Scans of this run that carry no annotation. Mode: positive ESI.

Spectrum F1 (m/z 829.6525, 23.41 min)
Mass      Rel. Int.
===================
184.038   7
411.386   83
429.409   100
517.317   3
534.443   8
535.333   23
547.531   5
551.355   27
565.337   6
667.790   5
811.706   39
812.665   7

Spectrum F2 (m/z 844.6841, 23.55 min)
Mass      Rel. Int.
===================
184.073   86
185.077   15
186.076   4
262.252   4
280.262   5
477.265   4
495.270   7
523.270   46
537.247   7
539.264   28
549.249   25
566.250   23
567.259   100
664.619   14
817.558   3
827.551   12
844.694   5

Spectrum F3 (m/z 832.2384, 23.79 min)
Mass      Rel. Int.
===================
147.065   10
149.045   13
184.073   22
207.032   5
221.084   37
225.042   7
239.095   7
266.998   6
281.050   40
285.009   4
295.102   3
299.061   17
341.017   21
355.069   100
359.028   8
400.984   7
415.036   22
429.088   9
489.054   3
713.654   5

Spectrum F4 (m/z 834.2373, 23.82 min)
Mass      Rel. Int.
===================
147.065   30
149.044   41
207.032   19
221.084   80
222.084   17
223.080   17
225.042   16
239.094   13
266.998   24
267.999   7
268.996   7
281.050   70
282.051   27
283.047   29
285.009   20
286.009   7
287.006   7
299.061   29
300.061   9
301.058   9
326.965   9
341.016   31
342.016   16
343.014   19
346.973   5
355.069   100
356.070   52
357.067   69
359.027   14
361.026   8
400.982   11
401.984   7
402.982   13
415.036   18
416.035   12
417.032   17

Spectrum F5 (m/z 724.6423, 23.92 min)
Mass      Rel. Int.
===================
705.956   9
706.715   100
707.600   4

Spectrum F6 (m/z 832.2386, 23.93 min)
Mass      Rel. Int.
===================
147.065   16
149.045   24
184.073   70
185.077   6
207.032   10
221.084   50
225.043   11
239.094   12
266.999   13
281.051   51
285.009   12
299.061   20
326.964   7
341.017   26
344.976   3
355.069   100
359.028   11
400.984   12
415.036   22
429.090   6

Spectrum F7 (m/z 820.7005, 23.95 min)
Mass      Rel. Int.
===================
510.517   32
528.503   100
529.240   5
556.551   5
802.888   25

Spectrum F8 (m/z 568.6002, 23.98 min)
Mass      Rel. Int.
===================
284.282   7
296.309   26
300.323   12
312.273   14
326.297   12
532.632   7
549.750   15
550.635   100
551.712   19

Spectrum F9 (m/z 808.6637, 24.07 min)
Mass      Rel. Int.
===================
262.268   5
616.695   5
628.677   100
630.708   14
646.666   28
790.829   16

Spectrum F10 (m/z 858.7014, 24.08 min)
Mass      Rel. Int.
===================
561.463   3
580.228   13
581.455   3
696.728   97
800.666   4
822.784   11
823.837   5
826.752   5
840.764   100
841.747   12

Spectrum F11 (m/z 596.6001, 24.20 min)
Mass      Rel. Int.
===================
266.284   8
272.294   4
284.294   25
294.315   10
300.325   9
302.305   3
312.325   26
328.357   9
330.336   4
356.388   4
560.575   7
578.586   100

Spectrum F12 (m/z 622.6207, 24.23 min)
Mass      Rel. Int.
===================
95.085    6
97.101    3
109.101   4
123.117   3
252.269   7
264.268   57
265.253   30
266.256   5
282.279   66
283.282   11
296.331   3
300.289   100
301.293   18
323.331   9
340.357   29
341.361   6
366.373   4
586.592   3
604.600   25
605.604   18

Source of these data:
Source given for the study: soil microbial community
Instrument: LTQ Orbitrap Velos Pro
Study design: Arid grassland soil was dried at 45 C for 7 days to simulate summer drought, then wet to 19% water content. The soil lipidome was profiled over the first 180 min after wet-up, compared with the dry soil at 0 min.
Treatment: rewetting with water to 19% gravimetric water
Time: 30 min after wet-up
Method: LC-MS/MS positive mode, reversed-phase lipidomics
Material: arid grassland soil
Dataset: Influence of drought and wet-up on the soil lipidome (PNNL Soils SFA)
